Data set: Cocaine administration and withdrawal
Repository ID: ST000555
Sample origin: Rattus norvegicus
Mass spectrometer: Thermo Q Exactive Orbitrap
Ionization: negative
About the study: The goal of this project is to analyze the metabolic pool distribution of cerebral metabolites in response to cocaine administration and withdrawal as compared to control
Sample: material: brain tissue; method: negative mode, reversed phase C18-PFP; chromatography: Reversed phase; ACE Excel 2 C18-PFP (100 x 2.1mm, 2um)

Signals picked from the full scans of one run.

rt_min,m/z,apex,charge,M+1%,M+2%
4.90,939.3,9.1e3,-,-,-
4.90,501.1,6.2e3,-,-,-
4.90,495.1,6.0e3,-,-,-
4.90,492.3,5.8e3,-,-,-
4.90,716.0,5.6e3,-,-,-
4.90,522.1,5.4e3,-,-,-
4.90,380.2,2.2e4,-,-,-
4.90,837.9,1.4e4,-,-,-
4.90,195.1,1.2e4,-,-,-
4.90,257.2,1.2e4,-,-,-
4.90,907.9,8.7e3,-,-,-
4.90,698.3,8.4e3,-,-,-
4.90,466.2,7.9e3,-,-,-
4.90,307.1,7.3e3,-,-,-
4.90,236.2,7.0e3,-,-,-
4.90,387.2,5.9e3,-,-,-
4.91,899.3,8.8e3,-,-,-
4.91,483.3,8.1e3,-,-,-
4.91,687.2,6.8e3,-,-,-
4.91,223.1,5.7e3,-,-,-
4.91,311.2,3.0e4,1,24,-
4.91,958.8,2.2e4,-,-,-
4.91,433.3,1.4e4,-,-,-
4.92,227.2,1.4e4,-,-,-
4.92,183.2,1.3e4,-,-,-
4.92,964.8,1.2e4,-,-,-
4.92,535.5,1.1e4,-,-,-
4.92,505.4,7.8e3,-,-,-
4.93,376.3,3.7e4,-,-,-
4.93,377.3,1.8e4,1,36,-
4.93,975.5,1.4e4,-,-,-
4.93,848.3,8.9e3,-,-,-
4.93,299.3,7.5e3,-,-,-
4.93,565.5,6.5e3,1,57,-
4.93,263.2,6.2e3,-,-,-
4.93,442.3,5.9e3,-,-,-
4.93,878.1,5.4e3,-,-,-
4.94,250.2,1.4e4,-,-,-
4.94,315.3,1.0e4,-,-,-
4.94,487.3,8.4e3,-,-,-
4.94,431.3,7.0e3,-,-,-
4.94,360.3,5.9e3,-,-,-
4.95,253.2,1.3e4,-,-,-
4.95,206.8,5.8e3,-,-,-
4.96,319.3,2.8e4,1,24,-
4.96,454.4,1.1e4,-,-,-
4.96,457.4,6.6e3,-,-,-
4.97,449.2,2.9e4,1,23,-
4.97,399.2,1.8e4,-,-,-
4.97,211.2,1.3e4,1,24,-
4.97,344.3,1.2e4,-,-,-
4.97,301.2,1.1e4,-,-,-
4.97,926.1,9.4e3,-,-,-
4.97,207.2,8.1e3,-,-,-
4.97,285.3,7.8e3,-,-,-
4.97,390.3,6.1e3,-,-,-
4.97,584.3,5.6e3,-,-,-
4.97,421.2,5.5e3,-,-,-
4.98,400.4,2.0e4,-,-,-
4.98,350.2,1.6e4,-,-,-
4.98,369.1,1.3e4,-,-,-
4.98,434.2,8.5e3,-,-,-
4.98,583.3,8.4e3,-,-,-
4.98,924.4,7.9e3,-,-,-
4.98,389.2,7.6e3,-,-,-
4.98,476.5,6.6e3,-,-,-
4.98,385.2,5.6e3,-,-,-
4.98,580.3,5.6e3,-,-,-
4.98,625.4,5.6e3,1,44,-
4.99,475.1,2.7e4,-,-,-
4.99,248.2,2.0e4,-,-,-
4.99,536.4,1.9e4,1,46,28
4.99,313.3,1.8e4,-,-,-
4.99,519.3,1.8e4,1,27,-
4.99,277.2,1.3e4,-,-,-
4.99,855.3,9.3e3,-,-,-
4.99,329.3,9.2e3,-,-,-
4.99,948.0,7.4e3,-,-,-
4.99,485.3,7.0e3,-,-,-
4.99,361.2,6.5e3,-,-,-
4.99,577.1,6.2e3,-,-,-
4.99,545.3,5.8e3,-,-,-
4.99,195.1,2.9e4,1,19,-
4.99,422.3,2.7e4,-,-,-
4.99,464.4,2.3e4,-,-,-
4.99,325.2,2.1e4,1,22,-
4.99,847.1,9.0e3,-,-,-
4.99,467.2,8.5e3,-,-,-
4.99,805.3,7.3e3,1,78,-
4.99,959.1,7.0e3,-,-,-
4.99,432.4,6.9e3,-,-,-
4.99,895.7,6.0e3,-,-,-
5.00,803.2,2.9e4,-,-,-
5.00,444.3,2.5e4,-,-,-
5.00,510.6,2.3e4,-,-,-
5.00,157.2,1.9e4,-,-,-
5.00,848.1,1.2e4,-,-,-
5.00,466.4,1.1e4,-,-,-
5.00,309.3,1.0e4,-,-,-
5.00,746.4,8.7e3,-,-,-
